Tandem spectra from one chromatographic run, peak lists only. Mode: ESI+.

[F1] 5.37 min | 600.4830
strong (>30%): 293.156 295.169 558.296 559.309
medium (5-30%): 266.166 267.178 311.165 468.307 551.416 560.291

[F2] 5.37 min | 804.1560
strong (>30%): 155.070 245.103 265.070 309.096 481.172 525.195 621.477 622.491 623.497 747.491

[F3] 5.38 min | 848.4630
strong (>30%): 111.046 309.097 453.172
medium (5-30%): 155.075 197.125 265.068 289.108 524.903 525.187 525.203

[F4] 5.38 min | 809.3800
strong (>30%): 184.074 502.330 763.271 793.713
medium (5-30%): 86.097 184.061 314.259 522.157 527.217 764.280

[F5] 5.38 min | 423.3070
strong (>30%): 298.188 298.201 299.195
medium (5-30%): 95.086 203.103 229.117 267.171 283.169 297.181 339.273

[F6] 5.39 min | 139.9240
strong (>30%): 98.962 102.014
medium (5-30%): 60.987 89.014 96.958 98.982 100.957 103.019 115.054 128.058

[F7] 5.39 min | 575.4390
strong (>30%): 95.087 135.112 145.102 189.164 284.172 331.096 345.246 447.234 557.398 557.416

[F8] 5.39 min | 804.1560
strong (>30%): 621.485 622.489 623.505 745.486 747.485
medium (5-30%): 155.068 309.096 525.204 746.485 748.499

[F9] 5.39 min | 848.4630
strong (>30%): 155.066 252.043 253.154 289.124 309.103 431.192 478.342 660.325 707.809 730.875

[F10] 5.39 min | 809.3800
strong (>30%): 184.071 217.056 502.334 527.219 599.494 602.490 626.519 756.320 763.260 791.140

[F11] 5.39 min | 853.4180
strong (>30%): 97.030 173.087 273.128 281.055 283.991 429.114 433.131 505.353 548.475 720.620

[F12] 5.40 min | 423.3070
strong (>30%): 298.194 299.198
medium (5-30%): 244.140 283.163 283.174 297.188 299.186 385.083 391.295 405.207

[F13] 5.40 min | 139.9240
strong (>30%): 100.959 102.013
medium (5-30%): 60.985 97.955 98.965 100.067 101.968 103.955 115.052 128.066

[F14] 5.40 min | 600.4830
strong (>30%): 293.150 295.168 558.304 559.302
medium (5-30%): 95.084 145.096 265.160 313.178 555.303 560.298

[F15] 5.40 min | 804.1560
strong (>30%): 621.483 622.484 623.500 745.477 747.493
medium (5-30%): 146.980 409.213 413.221 481.167 622.507

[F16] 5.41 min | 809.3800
strong (>30%): 184.076 502.327 770.740
medium (5-30%): 195.122 400.173 456.971 520.246 658.784 659.288 768.541

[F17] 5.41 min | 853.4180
strong (>30%): 228.042 302.134 332.155 399.100 501.479 528.683 575.491 648.419 809.491 851.705

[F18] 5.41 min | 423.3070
strong (>30%): 298.193 299.196
medium (5-30%): 203.106 211.102 244.150 257.153 271.166 283.169
weak (<5%): 229.126 391.297

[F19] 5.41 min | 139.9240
strong (>30%): 98.960 102.016 128.060
medium (5-30%): 60.984 71.090 86.022 99.033 100.950 115.056 116.036

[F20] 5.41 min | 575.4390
strong (>30%): 161.063 161.132 201.080 205.109 356.163 378.308 505.324 557.415 558.398 570.421

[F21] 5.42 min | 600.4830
strong (>30%): 293.152 295.170 558.299 559.308 562.508
medium (5-30%): 253.154 267.177 311.160 514.393 551.410

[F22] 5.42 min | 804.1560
strong (>30%): 621.486 622.471 623.495 745.476 746.474 747.492
medium (5-30%): 265.072 481.168 622.501 624.530

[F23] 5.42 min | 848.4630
strong (>30%): 386.461 403.954 439.297 587.375 590.836 591.759 595.503 599.486 778.544 848.474

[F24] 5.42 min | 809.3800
strong (>30%): 184.074 502.317 502.338
medium (5-30%): 315.275 361.104 494.375 520.233 525.135 748.496 771.431

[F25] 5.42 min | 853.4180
strong (>30%): 184.066 263.235 337.275 355.018 373.159 518.219 531.495 597.475 691.584 721.516

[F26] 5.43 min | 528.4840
strong (>30%): 276.266 528.476
medium (5-30%): 252.235 329.041 330.276 438.175 482.465 510.454 510.476 511.458

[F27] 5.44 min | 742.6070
strong (>30%): 601.521 602.524 603.534
medium (5-30%): 155.071 196.980 696.502
weak (<5%): 162.056 365.387 405.206 629.170

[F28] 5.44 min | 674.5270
strong (>30%): 606.434 606.459 607.454
medium (5-30%): 183.078 184.068 259.201 608.479 635.426 645.415 657.448

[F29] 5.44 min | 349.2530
strong (>30%): 173.132 225.858 265.190 278.198 289.743 290.240 312.328 328.722 335.069 336.156

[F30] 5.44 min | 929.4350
strong (>30%): 238.167 282.989 502.324 504.350 564.186 602.568 605.208 607.646 655.465 833.373

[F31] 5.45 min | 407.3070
strong (>30%): 249.164 250.166 251.180 375.304
medium (5-30%): 211.152 235.151 347.272 349.292 365.137 376.303

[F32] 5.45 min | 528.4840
strong (>30%): 252.233 276.268 510.463 528.483
medium (5-30%): 85.098 259.238 277.275 482.471 483.474 511.467

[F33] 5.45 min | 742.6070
strong (>30%): 601.517 602.518
medium (5-30%): 480.490 502.338 603.528 604.536 606.324
weak (<5%): 265.251 696.497 697.498

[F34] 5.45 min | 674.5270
strong (>30%): 606.432 606.454 607.458
medium (5-30%): 135.040 295.179 588.422 608.434 608.475 636.594 645.414

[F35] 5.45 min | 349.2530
strong (>30%): 173.062 223.151 290.227 312.328
medium (5-30%): 221.853 252.232 259.148 263.173 328.127 333.143

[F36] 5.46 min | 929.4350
strong (>30%): 282.988 502.325 504.331 608.437 687.288 872.286
medium (5-30%): 131.037 238.064 305.008 334.155

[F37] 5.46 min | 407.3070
strong (>30%): 250.171 375.303 376.304
medium (5-30%): 157.103 173.136 199.149 249.170 251.175 319.211 349.287

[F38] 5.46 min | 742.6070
strong (>30%): 601.516 602.524 603.530
medium (5-30%): 369.210 489.450 696.497
weak (<5%): 184.074 465.131 500.209 639.477

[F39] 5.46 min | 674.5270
strong (>30%): 606.447 607.451
medium (5-30%): 487.132 545.901 607.696 608.464 634.373 635.382 635.423 637.439

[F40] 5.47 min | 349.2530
strong (>30%): 185.136 207.979 223.145 238.168 267.860 268.081 279.220 309.132 312.337
medium (5-30%): 131.085

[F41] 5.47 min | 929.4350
strong (>30%): 282.991
medium (5-30%): 155.071 184.074 201.101 502.339 503.333 504.346 601.515 910.541 927.725

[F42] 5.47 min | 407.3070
strong (>30%): 251.178 349.287 375.304
medium (5-30%): 170.102 197.130 235.146 249.160 281.149 319.198 376.308

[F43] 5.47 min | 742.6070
strong (>30%): 601.518 602.520
medium (5-30%): 603.529 604.534 638.480 696.501
weak (<5%): 95.087 192.016 583.382 637.489

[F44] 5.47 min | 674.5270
strong (>30%): 606.449
medium (5-30%): 267.104 316.190 588.442 589.439 595.194 607.436 607.464 608.463 634.375

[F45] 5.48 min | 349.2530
strong (>30%): 183.115 209.920 224.151 265.197 270.230 279.201 289.742 311.056 312.325 329.729

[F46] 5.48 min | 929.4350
strong (>30%): 282.975 282.995 476.015 502.325 504.349 717.395 837.492
medium (5-30%): 267.176 347.058 601.237

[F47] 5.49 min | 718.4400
strong (>30%): 149.025 240.805 576.505 577.516 578.523 672.490 673.497 677.423
medium (5-30%): 617.056 646.431

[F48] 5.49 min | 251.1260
strong (>30%): 171.111 183.119 191.090 195.115 209.129 212.047 212.140 224.156 235.147 236.151

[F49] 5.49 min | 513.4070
strong (>30%): 175.085 176.071 202.086 245.223 262.251 276.267
medium (5-30%): 160.075 174.055 193.097 259.242

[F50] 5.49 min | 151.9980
strong (>30%): 69.948 88.001 100.954 113.964 115.053 115.964 117.962 128.062
medium (5-30%): 122.959 141.065

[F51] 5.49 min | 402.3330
strong (>30%): 283.261
medium (5-30%): 223.977 265.164 284.267 319.192 320.198 321.207 338.297 338.989
weak (<5%): 246.106

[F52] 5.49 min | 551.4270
strong (>30%): 161.057 186.087 193.102 241.055 267.176 279.165 296.157 357.306 492.222 534.346

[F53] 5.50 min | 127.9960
strong (>30%): 74.933 103.052 116.063
medium (5-30%): 103.043 109.033

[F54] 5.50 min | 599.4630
strong (>30%): 293.151 295.170 311.165 558.299 559.311
medium (5-30%): 253.157 265.159 267.173 293.165 313.178

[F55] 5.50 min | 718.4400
strong (>30%): 577.521 672.495 673.507
medium (5-30%): 184.068 455.136 460.371 576.511 674.515 678.449 679.454

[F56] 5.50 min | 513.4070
strong (>30%): 202.086 262.255 276.270
medium (5-30%): 160.076 174.055 176.066 193.099 473.360 491.360 513.405

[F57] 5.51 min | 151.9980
strong (>30%): 88.997 100.954 113.964 115.053 115.965 117.960 124.963 126.050
medium (5-30%): 129.072 134.091

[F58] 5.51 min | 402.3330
strong (>30%): 283.264 319.185 319.201 387.199
medium (5-30%): 251.050 284.268 307.102 317.176 322.094 385.008

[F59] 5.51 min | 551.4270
strong (>30%): 104.106 197.132 240.101 267.136 267.176 279.175 321.276 468.261 510.195 534.405

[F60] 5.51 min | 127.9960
strong (>30%): 91.051 93.052 112.962 115.967

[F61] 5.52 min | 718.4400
strong (>30%): 576.506 577.515 672.502
medium (5-30%): 407.167 456.333 463.264 673.492 673.523 674.495 677.430

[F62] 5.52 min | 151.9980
strong (>30%): 70.991 79.002 113.961 115.965 117.964 127.049 129.077 133.973 139.056 140.975

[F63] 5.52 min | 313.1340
strong (>30%): 240.141 253.197 267.169 270.108 271.268 295.168 298.257
medium (5-30%): 155.088 272.278 273.021

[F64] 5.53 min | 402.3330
strong (>30%): 283.258 319.188 342.702
medium (5-30%): 116.111 119.046 123.121 226.082 279.135 283.277 320.199

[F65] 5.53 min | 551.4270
strong (>30%): 203.094 225.170 250.134 267.172 268.180 277.150 279.174 295.171 417.679 534.403

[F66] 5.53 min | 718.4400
strong (>30%): 672.497
medium (5-30%): 184.075 502.311 576.495 576.521 577.515 578.518 659.335 673.499 702.479

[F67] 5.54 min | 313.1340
strong (>30%): 189.156 240.144 267.174 271.260 272.259 272.275 277.163 295.170
medium (5-30%): 285.185 296.177

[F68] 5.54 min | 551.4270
strong (>30%): 184.069 195.085 231.179 265.110 294.197 295.174 445.285 510.357 511.330
medium (5-30%): 534.293

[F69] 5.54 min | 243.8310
strong (>30%): 133.100 149.130 157.099 161.129 181.062 199.148 201.050 205.102 217.077 230.118

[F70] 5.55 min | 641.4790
strong (>30%): 600.462 601.465
medium (5-30%): 200.225 602.466 612.455 616.668
weak (<5%): 119.098 267.173 377.318 558.384

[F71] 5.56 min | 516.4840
strong (>30%): 262.253 276.267
medium (5-30%): 175.087 176.069 259.240 263.251 277.264 280.261 492.351 499.554

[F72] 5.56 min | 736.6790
strong (>30%): 456.372 474.378
medium (5-30%): 184.078 195.057 299.144 475.379 547.161 597.491 696.466 698.411

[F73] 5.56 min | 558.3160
strong (>30%): 155.080 213.124 225.162 249.157 265.114 273.183 302.132 334.186 390.909 411.164

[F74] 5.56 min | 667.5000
strong (>30%): 265.063 295.164 491.375 531.356 570.417 582.370 589.232 609.410 629.291 647.407

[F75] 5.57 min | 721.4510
strong (>30%): 184.073 249.150 442.358 460.354 502.327 608.382 660.487 674.509 683.324 721.459

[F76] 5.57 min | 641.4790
strong (>30%): 600.461
medium (5-30%): 168.113 379.288 601.466 602.464
weak (<5%): 259.087 582.454 625.423

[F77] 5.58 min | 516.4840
strong (>30%): 262.253 276.269 516.477
medium (5-30%): 175.091 176.068 193.097 259.238 263.257 277.270 488.484

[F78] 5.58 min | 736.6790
strong (>30%): 116.846 236.143 265.067 448.198 456.371 474.384 498.372 502.336 618.331 696.470

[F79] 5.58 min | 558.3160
strong (>30%): 161.098 173.105 199.147 223.107 255.174 273.185 305.246 462.167 515.328 558.324

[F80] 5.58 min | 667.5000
strong (>30%): 290.097 494.353 569.424 609.413 610.381 658.401
medium (5-30%): 161.063 335.175 570.429 628.444

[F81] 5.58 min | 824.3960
strong (>30%): 265.072 309.099 449.207 468.074 473.140 481.163 501.137 503.346 545.168 678.409

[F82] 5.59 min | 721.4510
strong (>30%): 184.082 348.143 377.228 396.015 437.097 460.367 502.330 541.132 599.139 679.413

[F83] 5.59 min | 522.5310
strong (>30%): 522.523
medium (5-30%): 256.261
weak (<5%): 184.065 213.079 266.276 266.290 284.295 285.293 440.154 504.507

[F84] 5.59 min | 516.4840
strong (>30%): 262.253 263.257 276.267
medium (5-30%): 176.084 245.221 259.241 263.242 277.269 309.106 361.118

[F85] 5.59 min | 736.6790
strong (>30%): 276.260 474.379 498.381 502.338
medium (5-30%): 130.065 229.147 456.367 597.487 599.486 630.364

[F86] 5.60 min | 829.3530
strong (>30%): 184.075 266.088 409.103 502.326 561.528 599.507 609.981 779.253 783.238 811.481

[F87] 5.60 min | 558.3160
strong (>30%): 181.108 213.125 255.169 263.235 273.185 342.085 359.653 377.315 529.406 539.381

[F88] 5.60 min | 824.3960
strong (>30%): 449.200
medium (5-30%): 309.082 349.115 403.285 450.203 545.167 603.334 669.307 739.349 809.431

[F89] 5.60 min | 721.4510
strong (>30%): 184.075 460.365 480.365 499.375 502.322 505.319 609.325 640.365 674.497 704.472

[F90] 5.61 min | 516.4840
strong (>30%): 262.254 276.268
medium (5-30%): 175.086 176.067 184.077 193.107 245.233 259.240 263.250 277.267

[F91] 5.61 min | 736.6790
strong (>30%): 474.380 718.501
medium (5-30%): 273.871 345.200 475.386 480.371 497.239 498.377 502.334 597.493

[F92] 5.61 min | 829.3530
strong (>30%): 184.062 217.992 425.277 451.215 453.277 502.329 505.364 577.543 664.880 673.282

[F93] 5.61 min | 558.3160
strong (>30%): 77.041 133.109 159.080 205.194 239.104 256.982 279.176 531.643 539.385 539.507

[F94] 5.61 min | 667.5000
strong (>30%): 313.151 335.215 347.256 569.417 573.208 599.686 606.204 609.406 625.399 667.510

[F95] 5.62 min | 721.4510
strong (>30%): 302.130 442.354 460.359 461.275 503.331 504.347 607.339 673.494 674.509 721.443

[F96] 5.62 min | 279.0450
strong (>30%): 201.046
medium (5-30%): 202.047

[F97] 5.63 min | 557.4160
strong (>30%): 142.075 185.131 193.102 195.117 227.172 269.226 273.173 273.187 346.142 519.303

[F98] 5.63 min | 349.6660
strong (>30%): 173.131 223.146 241.200 260.039 270.061 293.148 293.227 311.163 312.322
medium (5-30%): 309.160

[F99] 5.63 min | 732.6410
strong (>30%): 184.072 470.345 498.378 717.563
medium (5-30%): 155.073 452.333 453.179 488.391 503.828 690.426

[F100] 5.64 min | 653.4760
strong (>30%): 123.115 237.162 280.932 422.304 502.319 545.328 574.240 611.069 623.431 637.469

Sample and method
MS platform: Xevo TQ MS
Study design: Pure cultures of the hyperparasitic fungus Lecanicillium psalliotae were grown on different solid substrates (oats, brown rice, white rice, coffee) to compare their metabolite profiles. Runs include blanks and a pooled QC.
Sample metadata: run type: blank
Data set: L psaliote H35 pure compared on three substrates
